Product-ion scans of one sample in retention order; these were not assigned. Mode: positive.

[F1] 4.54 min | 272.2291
159.071: 100
172.080: 75
270.191: 62
184.081: 39
186.062: 29
185.089: 19
160.077: 18
168.086: 14
175.066: 11
173.085: 8
188.073: 8
146.068: 7
130.067: 6
147.072: 5

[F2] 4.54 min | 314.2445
175.073: 100
172.079: 96
184.079: 83
159.072: 66
146.064: 64
183.073: 56
188.076: 52
176.073: 50
198.095: 49
162.058: 42
160.078: 39
217.102: 39
174.061: 39
214.128: 34

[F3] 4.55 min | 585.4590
298.223: 100
299.218: 33
288.199: 25
159.069: 15
296.206: 11
289.993: 6
272.144: 6
286.228: 6
300.244: 6
297.201: 5
380.180: 5
305.144: 5
314.201: 5
172.083: 5

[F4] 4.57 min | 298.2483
172.081: 100
159.072: 92
173.088: 25
160.078: 22
296.208: 20
184.079: 10
186.092: 9
145.057: 7
210.097: 6
158.063: 6
144.046: 6
185.085: 5
198.096: 5
200.117: 4

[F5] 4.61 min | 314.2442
172.082: 100
159.072: 84
175.065: 54
162.057: 44
160.080: 30
174.061: 27
158.063: 26
184.083: 25
176.074: 22
296.204: 19
200.105: 18
198.094: 18
188.076: 18
173.081: 17

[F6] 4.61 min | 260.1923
175.068: 100
147.074: 32
176.069: 12
186.064: 12
189.080: 12
176.179: 10
188.088: 10
129.058: 9
258.169: 9
162.049: 8
177.085: 8
184.083: 8
200.069: 7
148.067: 6

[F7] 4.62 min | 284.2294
186.060: 100
175.067: 50
172.081: 21
159.073: 15
185.092: 11
174.061: 11
184.078: 10
146.064: 9
187.064: 9
188.080: 8
202.089: 7
160.072: 6
168.088: 6
147.068: 6

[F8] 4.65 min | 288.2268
175.067: 100
286.189: 58
186.060: 54
188.074: 35
147.073: 17
176.073: 15
146.065: 15
189.079: 11
202.089: 6
159.072: 6
174.063: 6
172.080: 6
187.067: 5

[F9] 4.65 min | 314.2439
159.073: 100
172.080: 62
175.067: 58
160.077: 32
162.059: 30
184.080: 29
158.064: 27
176.075: 22
146.063: 21
188.076: 20
296.205: 20
216.106: 18
186.087: 16
196.080: 16

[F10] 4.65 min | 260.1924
175.066: 100
188.074: 96
146.065: 28
258.153: 26
147.066: 16
130.067: 15
199.096: 14
159.071: 13
174.062: 13
186.056: 12
187.105: 11
176.069: 9

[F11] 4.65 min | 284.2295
186.059: 100
175.067: 40
188.075: 25
202.091: 18
200.073: 10
184.083: 8
159.074: 8
172.081: 7
176.075: 6
147.073: 6
201.080: 6
187.064: 4
189.089: 4
146.063: 4

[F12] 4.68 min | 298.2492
172.081: 100
159.073: 72
173.086: 24
160.077: 15
296.206: 9
184.080: 8
186.096: 8
198.096: 7
158.066: 5
145.057: 5

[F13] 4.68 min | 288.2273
175.068: 100
286.192: 57
186.061: 43
188.076: 38
176.074: 20
147.073: 15
189.082: 14
146.065: 14
202.092: 7
174.060: 6
172.079: 5
190.088: 5
200.075: 4
187.060: 4

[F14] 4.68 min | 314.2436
159.072: 100
175.066: 98
184.081: 67
176.075: 64
185.086: 58
158.066: 57
172.079: 46
312.222: 39
216.112: 37
196.081: 36
146.059: 36
188.073: 30
296.206: 29
160.081: 28

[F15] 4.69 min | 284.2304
186.060: 100
175.067: 39
184.080: 19
188.075: 15
198.099: 11
168.086: 10
159.073: 9
146.063: 9
185.090: 8
174.059: 8
201.083: 7
147.074: 7
176.070: 6
173.087: 6

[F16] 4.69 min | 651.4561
153.131: 100
171.140: 60
183.071: 18
239.095: 15
135.118: 13
172.146: 12
153.060: 11
154.136: 11
293.139: 8
275.107: 8
95.088: 7
155.138: 7
221.087: 7
366.181: 6

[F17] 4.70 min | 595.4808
298.221: 100
299.225: 26
172.083: 12
191.023: 6
105.090: 6
296.217: 6
272.286: 5
310.178: 5
286.217: 5
288.205: 4

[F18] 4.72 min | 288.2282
175.069: 100
188.076: 43
286.189: 36
186.060: 28
147.073: 18
176.073: 16
146.064: 16
189.082: 10
202.090: 5

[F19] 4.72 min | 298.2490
172.081: 100
159.073: 82
173.088: 22
184.080: 18
210.097: 14
160.078: 13
296.208: 12
198.096: 11
185.085: 8
186.095: 7
158.064: 7
145.054: 6
199.107: 5
130.069: 5

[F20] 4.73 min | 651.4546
171.142: 100
153.133: 66
135.120: 25
153.049: 12
137.065: 10
423.061: 9
154.131: 9
83.089: 8
341.273: 8
239.097: 8
205.991: 7
107.092: 7
275.123: 7
299.194: 7

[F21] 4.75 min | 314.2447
159.073: 100
172.081: 85
175.068: 57
188.074: 46
158.066: 24
146.063: 23
173.086: 23
186.093: 23
160.079: 22
184.081: 22
216.109: 21
198.096: 20
162.059: 18
296.205: 17

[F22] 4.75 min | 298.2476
296.208: 100
159.074: 98
172.081: 90
173.086: 33
210.097: 32
183.072: 30
198.093: 23
184.080: 21
186.095: 14
175.068: 13
226.119: 13
185.091: 13
211.105: 13
212.112: 12

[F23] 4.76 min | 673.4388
381.264: 100
315.109: 69
527.325: 59
503.241: 41
382.272: 18
169.053: 16
229.081: 12
523.116: 12
211.141: 11
333.118: 10
504.249: 10
392.155: 9
85.033: 9
158.996: 8

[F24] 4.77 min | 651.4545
153.131: 100
171.143: 80
154.135: 32
239.099: 15
135.121: 14
189.153: 12
257.108: 11
172.145: 10
111.049: 9
201.077: 9
157.049: 8
189.081: 8
275.110: 7
339.321: 7

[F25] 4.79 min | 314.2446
159.071: 100
172.080: 64
175.067: 52
188.073: 35
186.091: 30
312.235: 29
184.080: 29
162.060: 24
160.078: 23
198.096: 22
158.064: 18
296.209: 17
146.064: 17
173.085: 14

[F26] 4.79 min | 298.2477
159.071: 100
172.082: 83
184.078: 71
296.210: 34
210.097: 34
185.088: 24
211.099: 19
188.072: 16
173.086: 15
160.080: 14
202.099: 11
186.099: 11
200.105: 11
258.097: 10

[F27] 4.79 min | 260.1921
175.073: 100
159.073: 43
146.065: 42
188.075: 38
201.071: 33
258.149: 30
120.082: 27
186.058: 27
133.050: 20
144.085: 19
176.065: 14

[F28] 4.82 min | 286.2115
186.059: 100
175.067: 60
188.076: 23
187.063: 19
146.064: 17
147.075: 12
174.060: 12
202.090: 9
176.069: 9
201.080: 8
189.085: 6
200.076: 6

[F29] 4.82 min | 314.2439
175.067: 100
159.073: 78
312.234: 75
184.082: 65
188.077: 44
172.082: 40
198.096: 37
147.073: 32
174.061: 30
146.063: 29
186.089: 25
173.084: 22
176.075: 20
224.113: 19

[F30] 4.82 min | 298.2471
159.071: 100
184.077: 91
185.088: 68
172.083: 64
173.087: 34
168.084: 30
186.100: 23
160.078: 20
296.204: 20
198.091: 19
158.069: 12
210.095: 12
199.100: 11
146.065: 11

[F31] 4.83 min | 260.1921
175.067: 100
188.076: 33
162.057: 27
189.089: 23
176.068: 15
159.061: 13
258.176: 11
146.065: 9
202.103: 9
148.083: 8
186.087: 8
147.068: 7

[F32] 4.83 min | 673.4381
381.263: 100
315.107: 75
503.249: 47
333.117: 27
187.061: 15
316.119: 14
382.271: 12
169.052: 10
659.945: 10
170.057: 10
213.011: 10
527.318: 10
85.033: 10
211.130: 10

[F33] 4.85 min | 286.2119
186.059: 100
175.067: 40
188.076: 19
187.065: 13
146.066: 11
200.075: 5
202.090: 5
176.073: 5

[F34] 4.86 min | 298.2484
184.080: 100
159.072: 61
172.079: 58
185.090: 52
296.206: 45
186.094: 35
160.080: 17
158.064: 14
198.096: 14
173.090: 12
211.099: 12
210.092: 11
170.065: 11
183.085: 10

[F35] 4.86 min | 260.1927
175.072: 100
147.073: 99
188.076: 77
146.066: 61
215.119: 46
176.069: 42
130.067: 35
186.098: 35
118.065: 34
258.162: 33
177.077: 29

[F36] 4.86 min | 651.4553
153.133: 100
171.144: 90
135.122: 23
154.134: 16
239.095: 13
189.154: 11
172.148: 9
293.132: 8
129.061: 8
111.051: 6
275.118: 6
213.079: 5
341.271: 5
109.107: 4

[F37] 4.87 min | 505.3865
153.134: 100
171.142: 30
111.089: 11
135.120: 10
154.139: 9
83.087: 8
136.129: 7
107.086: 6
109.107: 6
189.159: 6
251.080: 5
69.071: 5
315.123: 5
491.958: 4

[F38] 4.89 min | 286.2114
186.059: 100
175.067: 44
188.075: 35
146.064: 17
187.063: 13
200.076: 11
202.087: 10
147.073: 6
174.058: 6
201.084: 6
176.073: 4

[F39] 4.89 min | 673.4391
381.264: 100
315.111: 64
503.250: 32
527.324: 23
382.275: 22
357.186: 11
333.121: 10
211.140: 10
316.106: 9
525.568: 7
383.266: 7
171.139: 6
504.247: 6
528.314: 5

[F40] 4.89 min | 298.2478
184.080: 100
159.073: 95
172.080: 75
185.085: 57
173.087: 22
296.205: 19
168.085: 17
186.091: 15
198.095: 13
158.064: 10
183.067: 8
160.078: 7
212.110: 6
210.099: 5

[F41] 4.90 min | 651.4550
153.130: 100
171.142: 74
135.120: 16
154.137: 15
189.153: 14
172.148: 10
153.061: 9
239.095: 7
85.033: 6
201.077: 5
275.126: 4

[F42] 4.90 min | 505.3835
153.131: 100
171.142: 34
154.139: 15
135.123: 13
107.089: 9
98.107: 8
127.111: 8
155.138: 7
177.094: 7
171.014: 6
85.033: 6
172.150: 6
179.152: 6
87.049: 6

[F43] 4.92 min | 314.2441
175.067: 100
188.073: 67
146.066: 49
159.071: 47
312.234: 47
174.060: 40
176.073: 33
198.097: 25
172.082: 23
186.068: 18
158.066: 15
162.065: 15
184.083: 14
160.076: 13

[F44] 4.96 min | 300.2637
298.223: 100
159.072: 39
172.081: 30
184.079: 26
185.086: 18
186.096: 13
173.085: 5
160.078: 4
187.102: 4

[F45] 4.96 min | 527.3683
357.193: 100
211.135: 97
381.265: 92
187.061: 21
358.191: 16
193.116: 9
271.172: 9
93.079: 9
191.023: 8
379.258: 8
169.057: 8
170.049: 8
243.125: 8
273.139: 7

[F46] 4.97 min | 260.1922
175.067: 100
176.069: 24
189.075: 15
147.070: 15
187.061: 12
130.067: 12
188.077: 11
116.058: 9
146.058: 9
216.102: 9
174.062: 9
159.069: 8
192.064: 8
205.150: 7

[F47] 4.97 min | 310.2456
172.082: 100
159.073: 98
184.086: 26
175.066: 25
186.097: 24
210.095: 22
188.078: 20
198.097: 20
226.093: 16
214.129: 13
173.091: 12
174.062: 11
160.085: 10
145.066: 10

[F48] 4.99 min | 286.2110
186.059: 100
175.067: 49
188.075: 17
146.064: 10
176.073: 7
202.087: 7
147.077: 7
201.082: 7
174.058: 6
200.077: 5
214.094: 5
187.059: 5
189.085: 4

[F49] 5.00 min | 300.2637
298.221: 100
185.087: 35
184.079: 31
159.073: 23
172.080: 19
186.092: 10
173.085: 9
160.076: 8

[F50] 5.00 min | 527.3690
381.263: 100
357.191: 78
211.134: 50
382.265: 29
383.275: 11
85.033: 10
169.049: 10
525.326: 10
358.198: 10
260.170: 9
212.141: 9
381.411: 8
331.151: 8
410.193: 7

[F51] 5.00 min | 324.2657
172.081: 100
199.102: 70
198.092: 59
186.092: 57
159.072: 50
184.085: 46
183.072: 43
224.111: 29
265.139: 27
190.037: 26
182.095: 23
214.119: 23
185.092: 23
254.166: 23

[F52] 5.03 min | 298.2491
184.081: 100
185.087: 60
159.073: 59
172.080: 53
186.097: 23
173.086: 13
198.095: 10
160.078: 9
168.088: 7

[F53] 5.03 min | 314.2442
175.068: 100
172.082: 43
159.074: 40
188.078: 38
186.090: 26
146.067: 23
147.073: 18
312.213: 16
176.073: 13
162.062: 12
189.074: 12
227.103: 12
245.109: 12
263.122: 12

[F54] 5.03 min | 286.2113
186.060: 100
175.066: 52
188.074: 25
146.059: 24
174.064: 16
147.067: 14
176.071: 12
187.063: 10
201.085: 9
202.096: 9
161.054: 9
189.077: 7
184.083: 6
214.107: 6

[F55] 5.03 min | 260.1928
175.069: 100
188.074: 58
147.076: 37
176.074: 26
130.074: 23
258.149: 17
174.057: 16
112.914: 15
177.077: 13
187.061: 13
144.092: 12
205.113: 10

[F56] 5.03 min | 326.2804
324.237: 100
172.083: 81
159.074: 54
198.097: 29
184.081: 19
160.081: 16
199.100: 15
185.084: 13
173.092: 11
176.077: 11
175.072: 11
186.092: 11
201.252: 11
238.121: 11

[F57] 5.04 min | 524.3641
357.192: 100
381.268: 92
211.135: 54
183.113: 30
153.136: 28
187.052: 28
329.168: 24
227.098: 18
228.069: 15
305.132: 15
379.243: 15
298.213: 15
275.133: 14
358.186: 13

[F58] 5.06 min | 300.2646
159.073: 100
172.081: 83
298.220: 75
185.087: 35
184.081: 27
173.087: 19
160.077: 11
186.096: 7
200.112: 4

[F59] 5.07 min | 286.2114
186.059: 100
175.070: 42
187.057: 27
146.067: 23
188.080: 22
147.073: 21
202.095: 15
159.069: 12
200.082: 12
176.069: 9
189.080: 9
201.085: 6
190.037: 6
107.092: 6

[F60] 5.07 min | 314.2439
175.067: 100
159.075: 66
188.074: 39
312.208: 29
146.065: 27
172.081: 27
162.060: 26
174.057: 20
186.094: 20
176.072: 16
200.085: 15
202.093: 14
263.119: 14
184.083: 13

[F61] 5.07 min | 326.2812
172.079: 100
324.239: 98
198.094: 54
159.073: 44
184.084: 44
186.099: 23
173.083: 16
185.086: 13
199.098: 10
160.081: 10
200.104: 9
215.132: 8
180.054: 7
319.243: 7

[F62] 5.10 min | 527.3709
211.135: 100
357.191: 99
381.265: 98
382.267: 30
212.148: 14
187.063: 11
358.192: 11
359.210: 8
169.051: 8
519.971: 6
289.136: 6
302.366: 6
229.145: 5
340.201: 5

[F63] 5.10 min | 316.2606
314.216: 100
159.072: 96
175.067: 43
146.064: 29
174.062: 27
186.097: 25
188.076: 23
172.082: 19
160.072: 14
158.062: 12
214.132: 10
147.073: 9
298.228: 9
227.098: 9

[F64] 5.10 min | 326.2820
172.081: 100
324.237: 95
198.098: 39
173.087: 34
199.102: 16
185.089: 14
159.070: 11
184.078: 11
225.117: 10
186.098: 10
160.079: 9
183.066: 8
146.034: 7
182.090: 6

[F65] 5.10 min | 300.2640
298.222: 100
159.072: 45
172.085: 39
173.091: 22
185.085: 21
184.084: 13
160.079: 12
198.102: 7
143.076: 7
188.074: 7
168.088: 6
283.034: 6
120.089: 6
210.007: 6

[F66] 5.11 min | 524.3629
381.267: 100
357.194: 84
211.138: 56
171.144: 36
203.100: 26
382.258: 22
305.132: 18
187.061: 17
415.243: 17
423.287: 15
159.010: 14
244.149: 14
175.063: 14
263.118: 12

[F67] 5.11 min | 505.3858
153.132: 100
171.142: 41
135.120: 28
154.138: 12
97.069: 10
136.126: 4
83.089: 4
172.154: 4
85.033: 4

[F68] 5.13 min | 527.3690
381.263: 100
357.195: 62
211.134: 39
382.263: 10
358.199: 6

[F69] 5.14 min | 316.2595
159.072: 100
314.219: 81
175.065: 46
186.095: 32
162.062: 21
172.084: 20
298.222: 16
189.077: 15
158.067: 15
160.077: 14
146.068: 11
176.070: 11
188.078: 11
173.081: 11

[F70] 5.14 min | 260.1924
175.064: 100
146.061: 26
186.062: 24
159.076: 23
176.068: 15
147.068: 13
258.158: 10
202.111: 8
177.076: 8

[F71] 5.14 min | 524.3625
357.193: 100
381.268: 99
211.137: 86
209.094: 26
135.123: 22
315.212: 15
133.057: 15
151.039: 13
196.085: 13
373.235: 12
303.197: 12
397.223: 12
153.144: 11
129.069: 11

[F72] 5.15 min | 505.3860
153.132: 100
171.143: 66
135.122: 56
154.135: 15
97.068: 13
115.078: 9
172.144: 7
107.090: 7
109.107: 4
77.043: 4
93.076: 4

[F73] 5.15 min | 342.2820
159.072: 100
172.083: 86
184.082: 56
340.230: 33
162.057: 25
198.090: 24
216.110: 20
188.003: 19
126.035: 17
188.092: 17
199.105: 17
200.104: 17
324.232: 17
212.100: 16

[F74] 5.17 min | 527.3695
357.189: 100
381.267: 95
211.135: 85
169.052: 18
358.200: 14
382.265: 13
212.138: 11
383.273: 10
245.106: 6
374.250: 5
359.230: 5
488.218: 5
445.494: 5
185.087: 5

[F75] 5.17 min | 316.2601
314.215: 100
159.072: 92
175.068: 76
172.081: 28
186.090: 24
188.075: 22
163.062: 17
160.070: 15
228.146: 14
156.108: 13
176.071: 13
208.118: 13
117.063: 13
230.105: 13

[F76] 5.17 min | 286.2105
186.060: 100
175.065: 63
176.069: 19
146.067: 16
188.079: 14
187.064: 13
147.073: 9
202.096: 9
190.098: 7
189.088: 6
172.072: 6
162.057: 5
200.097: 5
201.091: 5

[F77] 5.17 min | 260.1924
175.068: 100
147.067: 41
188.068: 27
186.064: 26
159.075: 21
146.071: 13
207.071: 11
202.097: 11
258.189: 10

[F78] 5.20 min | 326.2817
324.238: 100
172.080: 94
159.073: 39
198.096: 35
184.081: 35
173.088: 28
199.100: 13
185.086: 13
160.079: 12
183.075: 12
186.096: 12
224.113: 9
200.108: 7
145.057: 5

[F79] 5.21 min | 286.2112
175.066: 100
186.058: 70
146.066: 24
174.062: 23
200.079: 17
202.092: 17
176.075: 16
188.077: 14
201.081: 9
144.085: 8
147.077: 8
111.120: 7
128.054: 7
268.169: 7

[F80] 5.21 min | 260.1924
175.066: 100
146.067: 33
188.080: 26
176.078: 24
130.075: 19
144.047: 18
119.072: 16
172.083: 15
203.101: 15
159.061: 14
162.066: 14
202.085: 14
174.938: 13
200.079: 13

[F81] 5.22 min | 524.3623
381.266: 100
211.135: 89
357.194: 74
153.132: 15
397.221: 13
305.137: 12
221.031: 11
169.051: 10
301.149: 10
263.123: 10
135.124: 9
187.070: 8
200.999: 7
287.142: 7

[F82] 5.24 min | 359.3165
153.134: 100
135.121: 24
107.088: 21
93.073: 17
97.069: 14
171.141: 11
95.091: 10
154.138: 9
109.112: 7
82.074: 6
80.065: 6
69.076: 6
105.044: 6
91.055: 5

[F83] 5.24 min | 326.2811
172.080: 100
324.236: 78
159.072: 63
199.105: 35
173.090: 31
198.093: 30
160.078: 21
146.031: 21
214.132: 19
184.084: 17
224.111: 16
210.100: 14
163.057: 13
201.931: 11

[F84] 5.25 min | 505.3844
153.133: 100
171.143: 46
135.121: 33
154.135: 9
107.091: 7
136.126: 5
83.088: 4
172.148: 4

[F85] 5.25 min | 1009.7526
171.144: 100
153.133: 55
189.154: 38
341.272: 22
359.285: 19
293.130: 12
135.124: 10
172.145: 9
239.099: 8
154.136: 6
275.120: 5
147.071: 4
129.060: 4

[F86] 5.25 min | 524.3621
381.268: 100
357.193: 78
211.135: 70
263.048: 28
153.132: 22
169.053: 20
171.143: 16
135.122: 13
331.152: 13
245.034: 12
227.097: 10
409.182: 10
185.015: 10
410.177: 9

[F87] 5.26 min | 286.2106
175.066: 100
186.058: 60
188.078: 13
176.072: 13
202.094: 12
147.077: 9
146.068: 9
111.053: 8
284.172: 8
175.148: 7
95.051: 7
184.109: 7
159.077: 6
189.072: 6

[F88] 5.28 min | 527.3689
211.135: 100
381.263: 96
357.191: 51
382.266: 29
329.159: 7
359.187: 6
173.154: 5
358.193: 5

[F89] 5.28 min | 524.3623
381.270: 100
357.196: 95
211.136: 40
135.116: 26
171.147: 22
153.132: 19
313.134: 17
445.224: 17
203.028: 15
383.256: 14
397.245: 14
200.168: 12
154.147: 11
212.137: 10

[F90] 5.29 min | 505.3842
153.133: 100
171.144: 60
135.120: 19
111.124: 11
154.137: 11
172.144: 10
107.088: 9
120.047: 7
189.152: 7
97.071: 6
116.079: 6
83.087: 6
109.107: 6
110.106: 5

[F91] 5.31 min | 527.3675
381.262: 100
357.191: 94
211.133: 51
212.138: 18
382.275: 16
358.204: 13
313.089: 12
359.189: 12
283.152: 11
331.233: 11
383.194: 11
316.108: 10
377.055: 9
424.294: 9

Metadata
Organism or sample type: Pseudomonas aeruginosa
Acquired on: microTOF LC
Genotype: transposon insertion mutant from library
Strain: PA14
Extract: ethyl acetate/methanol
Data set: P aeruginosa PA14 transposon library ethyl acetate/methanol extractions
